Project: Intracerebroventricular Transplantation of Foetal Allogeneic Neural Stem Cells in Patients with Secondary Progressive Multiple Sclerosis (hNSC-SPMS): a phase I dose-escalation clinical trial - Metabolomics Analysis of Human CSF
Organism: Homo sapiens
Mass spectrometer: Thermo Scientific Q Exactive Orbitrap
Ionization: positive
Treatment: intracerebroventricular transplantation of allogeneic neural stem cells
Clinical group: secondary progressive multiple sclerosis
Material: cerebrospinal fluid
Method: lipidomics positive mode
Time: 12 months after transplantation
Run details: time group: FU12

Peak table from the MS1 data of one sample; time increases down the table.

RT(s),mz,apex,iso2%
198,303.0525,2.5e4,-
198,265.1434,2.3e4,-
198,277.0083,2.0e4,-
198,361.0777,1.9e4,-
198,221.0447,1.8e4,-
199,263.0917,3.3e4,-
199,279.1844,2.9e4,-
199,279.1231,2.0e4,-
200,200.0345,2.5e4,-
200,457.1536,1.8e4,-
202,579.5350,7.2e4,-
202,183.0617,6.1e4,-
202,614.5721,5.1e4,-
202,218.0325,4.2e4,-
202,277.1689,3.1e4,-
202,175.9854,1.6e4,-
202,416.0366,1.6e4,-
202,144.1021,1.5e4,-
203,568.5667,4.4e4,-
203,221.0988,3.3e4,-
203,601.4869,3.3e4,-
203,266.1197,2.4e4,-
204,656.5824,4.7e4,-
204,363.1567,4.3e4,-
204,177.0184,1.7e4,-
206,515.0080,6.9e4,-
206,607.5660,5.9e4,-
206,642.6030,5.4e4,-
206,239.0757,3.2e4,-
206,738.5915,3.2e4,-
206,179.0478,1.8e4,-
206,240.0756,1.7e4,-
206,255.1032,1.7e4,-
206,201.0721,1.6e4,-
207,423.2142,9.5e4,-
207,647.4587,8.4e4,-
207,471.2144,3.6e4,-
207,160.0456,3.6e4,-
207,203.0627,3.0e4,-
207,764.5743,2.8e4,-
207,751.5620,2.5e4,-
208,1054.2970,3.5e4,-
208,1056.2960,3.2e4,-
208,684.6134,2.9e4,-
208,351.0016,2.2e4,-
210,1130.3160,5.1e4,-
210,460.1891,3.3e4,-
210,776.9906,1.7e4,-
211,284.9724,1.6e5,-
211,660.6142,1.2e5,-
211,202.9694,5.1e4,-
211,1204.3346,4.6e4,-
211,475.1645,3.8e4,-
211,366.9756,3.1e4,-
211,665.5691,1.8e4,-
212,300.9464,7.7e4,-
212,727.6818,6.1e4,-
212,679.0140,1.9e4,-
212,154.0976,1.6e4,-
212,183.1130,1.5e4,-
213,530.9819,8.3e4,-
213,448.9787,8.0e4,-
213,546.9558,6.5e4,-
213,433.0048,6.0e4,-
213,612.9848,4.0e4,-
213,685.6357,3.0e4,-
213,628.9587,2.8e4,-
213,694.9876,2.8e4,-
213,740.6764,2.7e4,-
213,710.9616,2.2e4,-
213,809.6662,1.5e4,-
215,464.9528,5.8e4,-
215,674.6297,4.1e4,-
215,562.9295,3.5e4,-
215,316.9205,2.6e4,-
215,699.6502,2.3e4,-
215,480.9266,2.2e4,-
215,311.3138,1.8e4,-
215,644.9326,1.6e4,-
216,400.1812,7.9e4,-
216,597.0109,3.2e4,-
216,136.9402,2.4e4,-
216,657.6044,2.4e4,-
216,156.0422,2.2e4,-
216,156.1384,1.4e4,-
216,197.1286,1.3e4,-
217,768.7074,5.6e4,-
217,782.7232,5.3e4,-
217,764.1782,1.3e4,-
219,441.2249,1.9e5,-
219,769.6740,1.2e5,27
219,489.2250,1.1e5,-
219,796.7387,9.6e4,-
219,804.7109,4.9e4,-
219,964.7385,3.2e4,-
219,218.9434,2.9e4,-
219,382.9495,2.1e4,-
219,457.1366,1.9e4,-
219,297.2425,1.6e4,-
219,372.3192,1.5e4,-
220,381.1673,1.7e5,-
220,810.7543,7.6e4,-
220,822.7538,3.7e4,-
220,531.2723,2.5e4,-
221,824.7700,9.0e4,-
221,876.8006,4.5e4,-
221,850.7849,4.3e4,-
221,966.7521,2.0e4,-
221,551.5033,1.7e4,-
223,902.8163,5.1e4,-
223,838.7857,3.1e4,-
223,284.1858,1.9e4,-
223,271.2268,1.7e4,-
223,523.1882,1.5e4,-
223,493.4088,1.2e4,-
224,299.1642,5.9e4,-
224,968.7699,5.6e4,-
224,382.1708,3.8e4,-
224,852.8010,3.7e4,-
224,559.4939,2.2e4,-
224,878.8159,2.1e4,-
224,703.4067,1.2e4,-
224,240.2323,1.1e4,-
225,483.2720,7.4e4,-
225,321.3153,4.8e4,-
225,480.3230,3.4e4,-
225,880.8325,2.8e4,-
225,441.1896,2.0e4,-
225,142.1228,1.9e4,-
225,433.3313,1.6e4,-
225,452.3947,1.6e4,-
225,340.3578,1.5e4,-
225,285.2424,1.2e4,-
227,453.2249,2.3e4,-
227,367.3765,1.7e4,-
227,575.1052,1.7e4,-
227,279.2320,1.4e4,-
227,776.2318,1.2e4,-
227,230.1751,1.1e4,-
228,937.8609,8.7e4,42
228,972.8988,6.3e4,39
228,490.2285,3.0e4,-
228,1116.9961,2.1e4,-
228,379.1304,1.5e4,-
229,387.1804,2.1e4,-
229,762.4570,1.5e4,-
229,501.0864,1.2e4,-
229,264.0901,1.2e4,-
230,574.3165,5.9e4,-
230,227.0833,2.4e4,-
230,1285.1835,1.5e4,-
230,1081.9586,1.4e4,-
230,604.3271,1.3e4,-
232,257.2668,1.7e5,-
232,285.2982,1.3e5,-
232,316.3212,3.4e4,-
232,202.1802,2.3e4,-
232,449.2732,2.3e4,-
232,734.3895,2.2e4,-
232,556.4420,1.3e4,-
232,940.8657,1.2e4,-
233,486.2758,4.6e4,-
233,344.3524,1.7e4,-
233,498.2487,1.5e4,-
233,168.0373,1.3e4,-
234,198.1489,1.4e4,-
234,475.0927,1.3e4,-
234,163.0753,9.9e3,-
236,379.2019,1.2e4,-
237,431.2430,1.0e5,-
237,448.2695,8.3e4,-
237,135.0837,1.1e4,-
238,412.1885,4.8e4,-
238,401.2322,2.5e4,-
241,283.1752,9.4e3,-
242,415.1520,2.3e4,-
242,679.0136,1.5e4,-
243,174.1490,2.1e4,-
243,414.1854,1.6e4,-
243,357.1400,1.0e4,-
245,394.1797,4.1e4,-
245,439.1882,1.4e4,-
245,484.3843,1.3e4,-
245,479.2846,1.3e4,-
245,433.3312,1.1e4,-
245,703.4053,1.1e4,-
245,520.1861,1.1e4,-
247,300.1675,1.4e4,-
247,322.3187,1.3e4,-
249,189.0910,1.3e4,-
249,300.0787,1.2e4,-
249,169.1336,1.1e4,-
250,420.2463,8.9e4,-
250,205.0038,4.7e4,-
250,794.4468,1.7e4,-
250,208.1333,1.2e4,-
251,378.1995,8.1e4,-
251,706.2102,1.2e4,-
251,604.3272,9.7e3,-
253,432.2467,2.2e4,-
